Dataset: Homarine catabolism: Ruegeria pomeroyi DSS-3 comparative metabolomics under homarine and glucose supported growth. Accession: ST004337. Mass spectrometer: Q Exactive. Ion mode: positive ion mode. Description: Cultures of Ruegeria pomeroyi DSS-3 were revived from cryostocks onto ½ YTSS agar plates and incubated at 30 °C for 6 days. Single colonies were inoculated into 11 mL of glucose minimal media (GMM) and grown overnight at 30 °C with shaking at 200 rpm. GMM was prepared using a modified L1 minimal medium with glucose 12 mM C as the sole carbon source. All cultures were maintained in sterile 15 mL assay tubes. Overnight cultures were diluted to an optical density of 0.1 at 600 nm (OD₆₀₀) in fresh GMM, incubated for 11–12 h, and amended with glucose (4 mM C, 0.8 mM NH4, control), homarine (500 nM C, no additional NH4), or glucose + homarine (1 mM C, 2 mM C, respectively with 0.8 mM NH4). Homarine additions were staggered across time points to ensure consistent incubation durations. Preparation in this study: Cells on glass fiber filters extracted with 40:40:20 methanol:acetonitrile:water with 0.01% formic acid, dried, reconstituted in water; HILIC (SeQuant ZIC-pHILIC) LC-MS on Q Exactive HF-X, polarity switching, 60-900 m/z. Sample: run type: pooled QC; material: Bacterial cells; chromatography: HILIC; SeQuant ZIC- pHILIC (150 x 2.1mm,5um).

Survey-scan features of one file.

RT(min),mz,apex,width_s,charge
0.11,93.0220,2.1e5,16,-
0.11,115.0506,1.7e5,6,-
0.13,74.0971,3.9e7,3,1
0.13,102.1282,2.9e6,4,1
0.13,73.0768,1.2e6,3,-
0.13,139.1231,1.0e6,4,1
0.13,100.1126,9.7e5,7,-
0.13,88.0763,7.0e5,27,-
0.13,113.1077,6.5e5,4,-
0.13,114.0917,4.8e5,39,-
0.13,72.0815,4.7e5,17,-
0.13,344.3162,4.2e5,4,-
0.13,112.0510,4.2e5,10,-
0.13,118.0655,4.0e5,134,1
0.13,110.0717,3.4e5,6,-
0.13,89.0352,3.3e5,4,-
0.13,184.1810,3.0e5,4,-
0.13,212.2123,2.9e5,4,-
0.13,111.0557,2.7e5,9,-
0.13,100.0511,2.7e5,7,-
0.13,136.0620,2.7e5,48,-
0.13,141.1387,2.3e5,4,-
0.13,186.1967,1.9e5,4,-
0.13,168.0691,1.8e5,4,-
0.13,70.0659,1.6e5,60,-
0.13,316.2849,1.5e5,4,-
0.13,127.0617,1.5e5,4,-
0.13,169.1702,1.4e5,5,-
0.13,115.1234,1.4e5,8,-
0.14,101.0715,1.3e6,7,-
0.14,87.0559,9.0e5,8,1
0.14,114.0666,7.4e5,7,1
0.14,90.0920,5.9e5,7,-
0.14,339.2645,4.5e5,20,1
0.14,73.0404,3.9e5,15,-
0.14,75.0560,3.8e5,6,-
0.14,123.0556,3.2e5,7,-
0.14,100.0762,2.3e5,44,-
0.16,284.1970,3.7e5,22,1
0.16,102.0667,3.6e5,9,-
0.16,61.0405,3.0e5,18,-
0.16,129.0661,2.4e5,39,-
0.16,88.0512,1.9e5,27,-
0.17,194.0848,2.3e5,36,-
0.22,80.0502,2.1e5,24,-
0.22,91.0508,1.8e5,59,-
0.22,94.0657,1.5e5,36,-
0.57,95.0246,1.6e5,61,-
1.20,417.7298,2.8e5,9,2
1.20,114.0917,2.5e5,46,-
1.22,816.4229,1.1e6,8,1
1.22,762.4131,2.3e5,11,1
1.22,732.5473,1.7e5,9,1
1.23,640.3178,4.3e6,11,1
1.23,616.4630,4.5e5,11,1
1.23,674.5051,2.9e5,9,1
1.23,614.4472,1.9e5,10,-
1.23,612.3230,1.5e5,11,-
1.25,568.2965,7.6e7,14,1
1.25,92.0375,1.0e6,78,-
1.25,558.4215,6.8e5,13,1
1.25,622.3069,6.1e5,12,1
1.25,417.2280,5.3e5,11,1
1.25,60.0646,3.9e5,98,-
1.25,584.2922,2.4e5,15,-
1.25,596.3271,1.7e5,11,-
1.25,130.1592,1.6e5,217,-
1.27,609.3234,6.3e5,14,1
1.27,573.2521,2.0e5,13,-
1.27,540.3020,1.4e5,10,-
1.28,524.2706,1.0e6,16,1
1.28,498.3642,5.5e5,16,1
1.28,464.2129,5.3e5,16,1
1.28,454.3375,3.8e5,16,1
1.28,556.4067,3.1e5,16,1
1.28,480.2438,2.4e5,12,-
1.28,95.0246,2.0e5,149,-
1.30,500.3799,9.8e5,18,1
1.30,136.1122,4.6e5,74,1
1.30,556.2967,2.9e5,14,1
1.30,84.0644,1.6e5,168,-
1.30,484.3478,1.5e5,10,-
1.31,123.1001,3.5e5,111,-
1.31,366.2486,1.9e5,19,-
1.31,424.2903,1.6e5,17,-
1.31,123.0919,1.6e5,130,-
1.31,81.0454,1.5e5,177,-
1.31,433.2186,1.5e5,15,-
1.31,432.2378,1.5e5,19,-
1.33,496.2752,4.9e5,17,1
1.33,164.1436,1.7e5,465,-
1.36,586.2706,1.5e6,14,1
1.36,440.3220,8.1e5,19,1
1.36,516.2926,1.9e5,17,-
1.36,60.0582,1.4e5,60,-
1.37,392.1915,6.4e6,19,1
1.37,452.2493,1.2e6,18,1
1.37,396.2956,1.1e6,19,1
1.37,178.1228,4.0e5,113,-
1.37,586.3065,3.6e5,18,-
1.37,150.1279,3.3e5,486,1
1.37,426.3059,1.9e5,16,-
1.37,243.1830,1.7e5,20,2
1.39,436.2180,6.5e5,20,1
1.39,380.2645,1.9e5,19,1
1.40,408.2229,2.5e6,19,1
1.40,361.1968,2.4e5,15,1
1.42,364.1966,1.9e6,18,1
1.42,442.3379,1.3e6,20,1
1.42,588.2865,2.2e5,19,1
1.42,412.2908,1.7e5,19,-
1.42,410.1660,1.4e5,9,-
1.44,320.1704,2.1e7,16,1
1.44,514.2862,3.3e6,19,1
1.44,338.2537,2.1e6,19,1
1.44,382.2801,1.1e6,18,1
1.44,367.2693,3.2e5,17,-
1.44,470.2599,1.8e5,16,1
1.44,348.2018,1.7e5,15,-
1.44,530.2805,1.6e5,20,1
1.45,384.2958,1.3e6,19,1
1.45,338.2174,5.7e5,18,1
1.45,60.0452,4.2e5,222,-
1.45,368.2634,1.9e5,19,-
1.45,72.0815,1.6e5,20,-
1.45,95.0609,1.6e5,78,-
1.48,338.1446,6.6e5,8,1
1.48,303.1438,5.2e5,17,-
1.50,316.2120,1.1e6,18,1
1.50,324.2017,8.0e5,15,1
1.50,343.1001,1.4e5,8,-
1.51,324.2381,7.9e5,17,1
1.51,398.2751,1.4e5,18,1
1.53,149.0235,4.3e5,27,-
1.53,177.0547,1.6e5,19,-
1.54,309.2272,4.0e5,17,1
1.54,228.1959,2.6e5,58,-
1.54,223.0966,1.6e5,19,-
1.56,326.2538,2.3e5,17,1
1.57,322.1863,3.6e5,16,1
1.57,327.1416,1.8e5,12,-
1.59,99.0446,1.2e6,21,-
1.59,287.1490,4.7e5,12,1
1.61,230.1752,2.1e5,15,1
1.62,338.1811,1.4e6,10,1
1.62,249.1334,1.4e6,11,1
1.62,220.1464,2.8e5,15,-
1.64,266.1599,2.4e6,12,1
1.64,251.1855,2.3e5,12,-
1.65,460.2753,1.5e5,16,-
1.65,180.1594,1.5e5,11,-
1.67,163.1330,4.9e5,12,1
1.70,240.1441,3.2e5,8,-
1.71,171.1493,4.5e5,12,1
1.71,294.1547,2.9e5,7,1
1.71,223.1177,1.8e5,8,-
1.71,196.1698,1.7e5,15,-
1.73,195.1229,1.5e5,10,-
1.73,299.1101,1.5e5,8,-
1.76,432.2807,1.8e5,15,1
1.77,99.0922,4.4e5,8,1
1.77,388.2542,2.0e5,11,1
1.82,156.1384,2.7e5,11,1
1.84,184.1698,1.1e6,16,1
1.84,284.1705,2.0e5,9,1
1.84,100.1126,1.6e5,45,-
1.84,267.1441,1.4e5,9,1
1.87,344.2282,1.9e5,12,1
1.90,98.0718,1.7e6,4,-
1.90,73.0768,1.3e6,4,-
1.90,101.0715,1.1e6,4,-
1.90,112.0873,5.6e5,4,-
1.90,97.0766,4.3e5,4,-
1.90,140.0819,3.5e5,4,-
1.90,110.0717,3.0e5,4,-
1.90,103.0871,2.2e5,4,-
1.90,117.0662,2.2e5,4,-
1.90,102.0667,2.1e5,4,-
1.90,124.0872,1.8e5,4,-
1.90,85.0767,1.8e5,4,-
1.90,84.0563,1.7e5,4,-
1.90,145.0973,1.6e5,5,-
1.90,126.0665,1.6e5,4,-
1.90,87.0923,1.5e5,5,-
1.90,89.0716,1.5e5,4,-
1.90,115.0870,1.4e5,5,-
1.90,125.0824,1.4e5,4,-
1.90,122.0716,1.4e5,6,-
1.92,300.2018,1.5e5,10,-
1.97,123.1003,2.5e5,9,-
2.00,239.1491,1.5e5,8,1
2.03,98.0718,8.0e5,4,-
2.03,101.0715,3.9e5,4,-
2.03,73.0768,3.5e5,4,-
2.03,140.0820,1.5e5,4,-
2.05,272.1858,2.4e5,23,-
2.10,98.0718,7.1e5,4,-
2.10,102.0918,4.6e5,15,1
2.10,97.0766,4.5e5,4,-
2.10,112.0873,4.1e5,4,-
